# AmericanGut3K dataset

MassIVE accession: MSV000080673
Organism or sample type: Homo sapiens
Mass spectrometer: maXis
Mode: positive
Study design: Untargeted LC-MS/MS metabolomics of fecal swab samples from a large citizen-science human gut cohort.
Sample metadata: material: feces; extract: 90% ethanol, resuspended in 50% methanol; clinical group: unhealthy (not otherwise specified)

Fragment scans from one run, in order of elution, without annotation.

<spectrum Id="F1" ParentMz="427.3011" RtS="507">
<mz_array>90.9776 100.0840 117.0926 131.0320 139.0767 158.9355 165.0544 165.0879 170.9520 179.1022 182.1414 193.0868 195.0972 195.7787 203.1091 249.1532 281.3091 283.2424 284.8170 293.1696 345.2952 381.3130 386.3415 411.3489 424.4934 427.3047</mz_array>
<intensity_array>0.073 0.051 0.066 0.063 0.056 0.048 0.045 0.126 0.048 0.063 0.048 0.056 0.078 0.058 0.066 0.040 0.066 0.053 0.051 0.066 0.068 0.045 0.066 0.076 0.058 1.000</intensity_array>
</spectrum>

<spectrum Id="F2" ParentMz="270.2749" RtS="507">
<mz_array>85.0935 189.1149 209.0331 213.1140</mz_array>
<intensity_array>0.927 0.537 0.561 1.000</intensity_array>
</spectrum>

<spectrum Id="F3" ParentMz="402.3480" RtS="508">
<mz_array>85.0660 138.0660 150.0685 163.0755 177.0992 178.0937 187.0156 199.0722 205.1220 325.1651 370.0029 382.3486 384.1727 399.1537 400.2249 400.2635 400.4127</mz_array>
<intensity_array>0.661 0.564 0.581 0.403 0.581 0.855 0.694 0.452 0.323 0.290 0.339 0.323 0.306 0.419 0.790 1.000 0.855</intensity_array>
</spectrum>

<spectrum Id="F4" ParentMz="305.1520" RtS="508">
<mz_array>89.0563 129.1105 177.0603 215.1757 303.1564</mz_array>
<intensity_array>0.543 0.739 0.478 0.522 1.000</intensity_array>
</spectrum>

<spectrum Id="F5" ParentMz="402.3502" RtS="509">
<mz_array>132.0798 137.0635 138.0636 145.0845 149.0531 152.0769 177.0863 177.1139 195.1227 209.9157 283.1519 327.2187 341.2498 346.2945 354.1782 360.9900 383.1925 399.3104 399.7911 400.2462 400.2790 400.3220 402.3485</mz_array>
<intensity_array>0.069 0.206 0.104 0.077 0.082 0.066 0.181 0.060 0.049 0.066 0.052 0.055 0.063 0.049 0.058 0.071 0.096 0.058 0.047 0.245 0.121 0.099 1.000</intensity_array>
</spectrum>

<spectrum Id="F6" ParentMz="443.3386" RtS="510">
<mz_array>87.0435 95.0841 153.1210 173.0232 174.0361 197.2380 204.1257 246.2589 277.1035 299.1371 312.2648 357.1301 369.2617 371.2322 399.2179 400.2352 423.3191 423.3939 440.2962 440.5204 441.2365 441.2707</mz_array>
<intensity_array>0.553 0.763 0.474 0.895 1.000 0.895 0.869 0.658 0.579 0.421 0.816 0.684 0.421 0.605 1.000 0.711 0.711 0.605 0.579 0.553 0.474 0.447</intensity_array>
</spectrum>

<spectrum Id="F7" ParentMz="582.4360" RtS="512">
<mz_array>87.0451 99.0808 117.0926 133.0911 136.8748 151.0659 186.1043 186.1224 213.0275 215.1435 224.1719 233.1761 235.1865 244.1653 261.1774 267.1790 273.1876 282.2795 284.2690 311.2957 323.3036 365.2122 380.2438 418.2991 429.2773 505.3367 559.8686 563.5359 567.4428 579.2401 579.4232 579.5544 579.8896 580.3275 580.3898 580.5451</mz_array>
<intensity_array>0.244 0.295 1.000 0.227 0.233 0.205 0.193 0.193 0.193 0.551 0.205 0.602 0.210 0.398 0.358 0.187 0.449 0.352 0.182 0.187 0.187 0.244 0.193 0.205 0.244 0.222 0.250 0.239 0.199 0.227 0.273 0.847 0.278 0.369 0.403 0.557</intensity_array>
</spectrum>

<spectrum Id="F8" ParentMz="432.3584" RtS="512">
<mz_array>97.0987 98.9838 99.0784 99.1153 103.0417 116.9950 123.0794 136.0807 147.0809 147.1116 151.0785 161.0956 164.0466 164.9806 165.0538 167.0692 177.0887 179.0723 185.1315 189.0953 191.0895 193.0811 202.1009 207.1346 217.1228 221.1186 222.1838 259.1677 277.1776 348.2951 355.2888 375.2859 385.3494 403.3603 413.3399 429.3053</mz_array>
<intensity_array>0.032 1.000 0.034 0.023 0.029 0.105 0.026 0.036 0.033 0.028 0.026 0.027 0.029 0.034 0.063 0.306 0.058 0.034 0.023 0.052 0.034 0.089 0.023 0.031 0.035 0.034 0.029 0.029 0.032 0.029 0.027 0.041 0.028 0.024 0.046 0.027</intensity_array>
</spectrum>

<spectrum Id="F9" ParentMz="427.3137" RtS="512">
<mz_array>95.0821 123.1182 149.0928 165.0523 165.0927 166.0585 167.0677 189.0930 316.1609 368.2055 411.3714 413.3440 425.3899 425.4727</mz_array>
<intensity_array>0.396 0.491 0.434 0.547 0.453 0.566 1.000 0.491 0.377 0.604 0.302 0.415 0.547 0.434</intensity_array>
</spectrum>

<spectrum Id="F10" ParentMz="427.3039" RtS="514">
<mz_array>81.0690 119.0838 164.0759 165.0949 167.0815 175.1458 189.0514 193.0860 198.0833 203.1100 205.1175 219.1379 242.1425 253.1935 294.1819 345.2887 363.2904 384.7353 391.1919 391.3063 394.7013 409.3404 424.4962 424.9942 425.3041 427.3052</mz_array>
<intensity_array>0.067 0.103 0.064 0.154 0.098 0.080 0.085 0.093 0.044 0.051 0.059 0.069 0.044 0.041 0.051 0.080 0.064 0.044 0.057 0.069 0.087 0.064 0.041 0.049 0.098 1.000</intensity_array>
</spectrum>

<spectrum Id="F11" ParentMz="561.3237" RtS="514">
<mz_array>80.9460 87.0450 109.0999 117.0887 121.1056 123.1146 124.0861 131.1078 140.0455 147.1156 165.0928 187.1412 191.0914 191.1798 206.1382 227.1951 234.1771 255.0135 275.1403 280.2596 281.2923 281.8130 282.2819 299.3086 309.3234 310.3099 312.3215 327.3285 445.2794 515.3194 540.5350 558.4120 559.2747 559.3824 559.4967 561.3184</mz_array>
<intensity_array>0.067 0.059 0.072 0.111 0.074 0.067 0.109 0.069 0.074 0.069 0.069 0.057 0.084 0.069 0.067 0.079 0.069 0.062 0.062 0.111 0.057 0.109 1.000 0.072 0.165 0.694 0.084 0.180 0.062 0.096 0.089 0.067 0.059 0.469 0.185 0.830</intensity_array>
</spectrum>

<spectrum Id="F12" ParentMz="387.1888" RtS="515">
<mz_array>97.0641 97.1030 223.0994 255.1183 283.1490 313.2725 341.2000 369.2285 372.2264 385.1910 385.2578 385.6511</mz_array>
<intensity_array>0.188 0.241 0.203 0.165 0.165 0.143 0.564 0.271 0.143 0.143 1.000 0.165</intensity_array>
</spectrum>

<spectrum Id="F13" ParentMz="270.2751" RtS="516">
<mz_array>80.0592 85.0096 85.1010 99.0330 125.1310 131.0681 139.1515 154.0690 201.1060 207.0975 213.9744 227.2519</mz_array>
<intensity_array>0.892 0.649 0.838 1.000 0.811 0.729 0.703 0.568 0.703 0.729 0.540 0.513</intensity_array>
</spectrum>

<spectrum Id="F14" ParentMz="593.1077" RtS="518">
<mz_array>77.0587 81.0318 87.0457 89.0579 115.0776 117.0919 149.1356 157.0992 175.1335 185.1207 186.1245 197.0120 215.1627 221.8129 224.1793 233.1773 239.2399 244.1721 291.2244 292.2248 299.0614 309.3228 310.2768 310.3143 331.1984 349.2518 423.2473 556.7419 589.5505 590.3925 590.4807 590.5084 590.7308 591.4816 591.5219 591.5844</mz_array>
<intensity_array>0.104 0.151 0.121 0.118 0.165 0.801 0.269 0.209 0.212 0.118 1.000 0.118 0.128 0.104 0.131 0.246 0.162 0.172 0.158 0.165 0.135 0.162 0.108 0.481 0.115 0.175 0.131 0.121 0.118 0.290 0.108 0.108 0.125 0.205 0.145 0.118</intensity_array>
</spectrum>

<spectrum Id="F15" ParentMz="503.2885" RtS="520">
<mz_array>107.0857 181.9188 246.8438 305.2456 321.2499 366.2783 376.1662 380.3878 385.2628 397.7719 399.2376 429.2737 457.2758 500.3245 501.3053 501.3674 501.4444 503.2819</mz_array>
<intensity_array>0.066 0.043 0.055 0.053 0.041 0.074 0.035 0.053 0.049 0.062 0.078 0.035 0.074 0.049 0.051 0.127 0.035 1.000</intensity_array>
</spectrum>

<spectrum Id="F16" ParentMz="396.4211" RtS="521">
<mz_array>85.1017 109.1047 221.1325 227.2036 268.8510 296.2953 316.2433 349.2732 353.2318 394.2221 396.4212</mz_array>
<intensity_array>0.069 0.067 0.067 0.079 0.052 0.049 0.039 0.062 0.081 0.049 1.000</intensity_array>
</spectrum>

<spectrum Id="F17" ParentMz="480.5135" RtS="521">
<mz_array>98.9832 124.9365 137.1277 165.0938 180.1043 183.2113 187.1293 227.1953 228.2327 253.0667 256.2952 257.2708 282.2852 283.1836 313.2671 336.2329 348.1805 352.9286 445.2662 477.2895 478.4248 478.4929 480.5129</mz_array>
<intensity_array>0.058 0.141 0.042 0.056 0.051 0.036 0.062 0.058 0.114 0.067 0.056 0.078 0.047 0.060 0.047 0.036 0.060 0.051 0.036 0.038 0.047 0.056 1.000</intensity_array>
</spectrum>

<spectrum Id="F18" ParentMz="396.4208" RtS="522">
<mz_array>85.1001 89.0555 127.0531 127.1488 133.0887 172.1739 195.1192 209.0909 229.0144 256.2654 288.2789 353.3564 377.3074 379.3122 394.2779 396.4199</mz_array>
<intensity_array>0.066 0.064 0.048 0.044 0.044 0.138 0.053 0.046 0.079 0.116 0.035 0.055 0.046 0.066 0.055 1.000</intensity_array>
</spectrum>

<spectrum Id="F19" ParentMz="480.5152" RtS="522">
<mz_array>95.0841 100.9842 156.1840 158.1555 226.2143 228.2382 251.0453 283.1801 285.2990 309.2342 369.8089 405.2388 405.7954 436.3110 465.3664 478.2584 478.8805 480.5148</mz_array>
<intensity_array>0.037 0.041 0.049 0.028 0.027 0.027 0.040 0.037 0.038 0.038 0.031 0.072 0.022 0.033 0.026 0.031 0.064 1.000</intensity_array>
</spectrum>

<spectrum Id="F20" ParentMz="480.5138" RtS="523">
<mz_array>95.0846 98.9713 155.0116 158.1593 173.0627 199.1707 228.1986 228.2291 229.2336 241.1537 250.8966 256.2672 257.2651 465.3278 478.0085 478.0386 478.4307 480.5163</mz_array>
<intensity_array>0.054 0.019 0.031 0.030 0.026 0.029 0.026 0.033 0.040 0.024 0.024 0.061 0.025 0.025 0.027 0.028 0.033 1.000</intensity_array>
</spectrum>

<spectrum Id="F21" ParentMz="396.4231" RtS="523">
<mz_array>144.1383 147.1034 158.9533 172.1724 190.8914 227.1957 230.0952 256.2622 284.2956 352.1957 394.2077 396.4204</mz_array>
<intensity_array>0.082 0.093 0.077 0.118 0.095 0.057 0.072 0.054 0.069 0.049 0.208 1.000</intensity_array>
</spectrum>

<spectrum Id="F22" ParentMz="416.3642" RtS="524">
<mz_array>80.9480 81.0667 89.0582 93.0122 97.0842 109.1071 117.0688 123.0826 137.0594 144.0503 149.0282 150.0710 151.0756 152.0806 163.0785 163.1132 169.0769 185.1312 189.1309 191.0707 191.1040 205.1240 233.0559 271.1292 295.1517 372.0743 414.1592 414.3012 416.3651</mz_array>
<intensity_array>0.293 0.057 0.067 0.086 0.069 0.107 0.102 0.055 0.090 0.062 0.071 0.067 0.598 0.040 0.083 0.062 0.064 0.038 0.105 0.057 0.374 0.055 0.057 0.055 0.052 0.048 0.112 0.040 1.000</intensity_array>
</spectrum>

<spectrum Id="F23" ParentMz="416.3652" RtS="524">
<mz_array>80.9489 90.9754 107.0484 115.0744 119.0860 150.0727 150.8788 151.0469 151.0750 151.1445 152.0847 160.9796 167.0880 177.1688 178.0945 190.8993 191.1079 205.1349 220.1410 269.9175 275.1975 284.8107 343.8279 357.2636 402.1586 414.2057 414.3054 414.4325 416.3644</mz_array>
<intensity_array>0.096 0.039 0.037 0.037 0.044 0.044 0.054 0.047 0.669 0.036 0.110 0.033 0.036 0.053 0.034 0.028 0.225 0.061 0.026 0.045 0.045 0.031 0.045 0.039 0.059 0.031 0.051 0.034 1.000</intensity_array>
</spectrum>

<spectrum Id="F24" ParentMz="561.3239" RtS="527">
<mz_array>81.0686 83.0850 117.0919 208.1907 233.1693 237.1871 241.7739 252.2655 263.2771 264.2726 268.0891 270.9496 282.2826 305.1795 309.3341 310.3126 313.2950 316.7695 324.1877 327.3430 399.2563 421.2157 479.3159 493.9990 515.3109 516.3181 526.5220 538.1321 544.5010 559.1458 559.3074 559.3809 559.4758 559.5203 559.5751 561.3203</mz_array>
<intensity_array>0.066 0.056 0.056 0.064 0.052 0.044 0.044 0.052 0.048 0.131 0.056 0.056 0.479 0.046 0.081 0.153 0.040 0.058 0.064 0.058 0.062 0.046 0.078 0.048 0.060 0.054 0.042 0.064 0.046 0.081 0.117 1.000 0.066 0.246 0.048 0.855</intensity_array>
</spectrum>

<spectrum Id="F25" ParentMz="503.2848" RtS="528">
<mz_array>81.0380 107.9654 115.1137 119.0788 201.1698 218.1597 334.2186 337.1206 347.2473 349.9474 392.1902 398.1599 457.2724 458.2723 500.8116 501.2211 501.3442 501.3785 503.2800</mz_array>
<intensity_array>0.107 0.065 0.077 0.089 0.083 0.118 0.050 0.077 0.112 0.050 0.101 0.101 0.053 0.089 0.112 0.065 0.098 0.089 1.000</intensity_array>
</spectrum>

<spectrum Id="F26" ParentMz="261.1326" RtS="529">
<mz_array>218.1026 219.1770 226.1893 228.1016 234.0759 261.1309</mz_array>
<intensity_array>0.055 0.040 0.050 0.055 0.095 1.000</intensity_array>
</spectrum>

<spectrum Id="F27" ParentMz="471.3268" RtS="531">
<mz_array>85.1007 135.0516 177.1679 205.1974 207.1421 265.0598 303.9943 309.1659 343.2290 425.3216 435.2461 451.3048 451.3706 460.9595 468.3010 468.3567 469.2574 469.3473 471.3270</mz_array>
<intensity_array>0.053 0.079 0.044 0.066 0.075 0.037 0.044 0.057 0.046 0.055 0.035 0.051 0.048 0.048 0.035 0.044 0.070 0.104 1.000</intensity_array>
</spectrum>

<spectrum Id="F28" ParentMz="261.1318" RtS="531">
<mz_array>93.0649 137.0954 261.1305</mz_array>
<intensity_array>0.057 0.066 1.000</intensity_array>
</spectrum>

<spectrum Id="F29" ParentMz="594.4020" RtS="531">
<mz_array>81.0223 87.0415 89.0572 111.1283 133.0855 175.1266 186.1239 204.1227 223.8988 227.1847 228.1350 270.1570 272.9853 279.1830 283.2565 283.2849 309.3066 310.3135 311.3115 313.2693 327.3395 347.1641 350.2307 356.0674 433.2952 434.2950 561.3622 576.6100 591.4736 591.6123 591.9185 592.0882 592.3633 592.4338 592.5246 594.4031</mz_array>
<intensity_array>0.072 0.062 0.062 0.065 0.157 0.075 0.107 0.060 0.080 0.057 0.077 0.067 0.050 0.062 0.100 0.112 0.070 0.145 0.127 0.052 0.197 0.055 0.050 0.050 0.070 0.055 0.055 0.080 0.067 0.052 0.167 0.057 0.110 0.085 0.062 1.000</intensity_array>
</spectrum>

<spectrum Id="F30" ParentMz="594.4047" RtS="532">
<mz_array>87.0416 101.0584 135.0808 157.1232 159.0452 159.8151 177.1264 200.1214 206.1348 211.2028 213.1484 227.0184 227.2007 271.1282 273.1813 297.9279 300.0658 310.3189 311.3161 314.1860 327.3445 349.2457 421.2546 452.9702 481.3048 509.4154 551.4329 556.4266 574.8612 591.3870 591.4385 591.5554 591.9206 592.4227 594.4063</mz_array>
<intensity_array>0.148 0.074 0.057 0.057 0.068 0.066 0.076 0.148 0.090 0.098 0.060 0.068 0.271 0.076 0.076 0.074 0.076 0.117 0.060 0.087 0.066 0.063 0.063 0.060 0.076 0.060 0.057 0.063 0.063 0.096 0.074 0.128 0.221 0.440 1.000</intensity_array>
</spectrum>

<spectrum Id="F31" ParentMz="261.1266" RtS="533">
<mz_array>90.9762 203.1806 219.1312 256.8886</mz_array>
<intensity_array>0.676 0.647 1.000 0.676</intensity_array>
</spectrum>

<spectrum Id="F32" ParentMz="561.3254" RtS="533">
<mz_array>101.0225 109.1041 111.1167 124.0855 125.1045 183.0600 227.0245 233.9107 240.1681 282.2818 283.2887 290.8265 291.1429 298.2784 299.3032 309.3318 310.3079 390.0671 418.9926 435.3650 445.2333 475.4158 483.8321 515.3156 516.3279 526.5176 542.6203 546.2677 550.5304 551.3834 557.2379 558.3781 558.4514 559.3770 559.5117 561.3252</mz_array>
<intensity_array>0.040 0.056 0.058 0.056 0.054 0.088 0.063 0.102 0.077 0.161 0.079 0.046 0.046 0.075 0.102 0.065 0.311 0.065 0.046 0.046 0.046 0.081 0.115 0.117 0.069 0.056 0.071 0.042 0.067 0.075 0.050 0.065 0.056 0.971 0.303 1.000</intensity_array>
</spectrum>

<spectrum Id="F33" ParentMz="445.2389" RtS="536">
<mz_array>107.9681 117.0925 133.0887 135.1129 140.0487 205.1067 205.1280 257.0749 264.8510 275.1244 319.2453 324.9645 399.2406 400.2422 427.3783 438.4784 443.3289 443.3851 445.2401</mz_array>
<intensity_array>0.064 0.052 0.046 0.038 0.052 0.048 0.036 0.043 0.060 0.041 0.031 0.045 0.213 0.031 0.058 0.029 0.335 0.046 1.000</intensity_array>
</spectrum>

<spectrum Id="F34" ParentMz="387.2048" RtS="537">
<mz_array>107.0866 110.1023 115.1118 177.1117 216.9166 218.0666 254.8911 283.2522 336.4182 341.1937 371.2342 384.0632 385.1783 385.2567 385.2975 387.2014</mz_array>
<intensity_array>0.126 0.053 0.073 0.041 0.057 0.037 0.037 0.050 0.064 0.135 0.048 0.073 0.064 0.261 0.043 1.000</intensity_array>
</spectrum>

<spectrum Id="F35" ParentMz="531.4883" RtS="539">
<mz_array>87.0429 99.1167 177.0948 182.0813 188.9320 190.9027 223.9743 233.1984 270.1395 318.7982 364.2108 364.9644 367.2504 446.9702 483.2874 513.3253 528.4092 528.8683 529.3132 529.3676 529.4843 531.4902</mz_array>
<intensity_array>0.097 0.048 0.091 0.051 0.048 0.082 0.060 0.091 0.054 0.054 0.065 0.094 0.125 0.094 0.085 0.088 0.080 0.108 0.060 0.051 0.054 1.000</intensity_array>
</spectrum>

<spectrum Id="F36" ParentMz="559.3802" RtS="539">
<mz_array>87.0451 145.0870 162.9048 184.0658 189.1449 190.8987 198.8793 205.1131 206.1186 206.1448 228.0950 234.1720 272.9839 279.1824 291.2202 298.0877 300.3202 326.2970 333.2948 356.0728 400.2295 415.2166 451.3655 457.2719 469.3547 471.9087 473.2706 503.3587 514.3671 515.3268 541.4110 556.3721 556.4459 557.3058 557.3837 559.3829</mz_array>
<intensity_array>0.256 0.071 0.121 0.094 0.059 0.068 0.074 0.068 0.106 0.065 0.082 0.053 0.082 0.062 0.056 0.085 0.076 0.100 0.062 0.082 0.100 0.065 0.071 0.156 0.082 0.053 0.056 0.074 0.056 0.068 0.056 0.129 0.118 0.121 0.177 1.000</intensity_array>
</spectrum>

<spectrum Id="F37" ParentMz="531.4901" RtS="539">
<mz_array>199.9080 208.9211 209.9171 217.0966 289.2912 292.9603 342.7638 354.3801 354.7384 370.0484 413.2399 455.2753 473.4035 485.8198 487.8065 511.3228 528.3967 528.4438 529.3184 529.3804 531.4840</mz_array>
<intensity_array>0.047 0.057 0.065 0.091 0.039 0.053 0.032 0.032 0.045 0.063 0.032 0.057 0.041 0.035 0.051 0.059 0.065 0.034 0.073 0.043 1.000</intensity_array>
</spectrum>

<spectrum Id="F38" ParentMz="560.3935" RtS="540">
<mz_array>87.0429 90.9769 98.9834 118.0844 168.0681 171.1312 190.9050 203.1374 215.1401 232.1749 282.2786 364.9132 457.2754 461.4250 513.3519 515.3168 541.3891 544.5443 553.9574 557.3973 557.4918 558.4318 560.3871</mz_array>
<intensity_array>0.149 0.144 0.154 0.113 0.133 0.128 0.123 0.113 0.103 0.185 0.164 0.118 0.118 0.200 0.103 0.441 0.103 0.103 0.087 0.231 0.364 0.195 1.000</intensity_array>
</spectrum>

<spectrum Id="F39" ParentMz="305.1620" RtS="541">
<mz_array>80.9480 109.1038 113.0616 175.0407 176.1180 244.0895 303.0981 303.2070</mz_array>
<intensity_array>0.436 0.491 1.000 0.418 0.509 0.309 0.454 0.473</intensity_array>
</spectrum>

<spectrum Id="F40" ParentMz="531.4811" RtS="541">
<mz_array>124.0416 168.0629 184.8910 191.9032 192.8964 208.9130 227.1991 244.8092 287.8290 294.0027 305.1001 318.2442 318.7811 360.9272 364.2192 369.3202 398.3659 420.7034 470.9838 487.1190 492.9597 528.4670 529.3168 529.3826 531.4852</mz_array>
<intensity_array>0.092 0.089 0.049 0.062 0.068 0.092 0.074 0.055 0.058 0.055 0.098 0.102 0.092 0.083 0.092 0.049 0.055 0.052 0.092 0.074 0.111 0.055 0.062 0.200 1.000</intensity_array>
</spectrum>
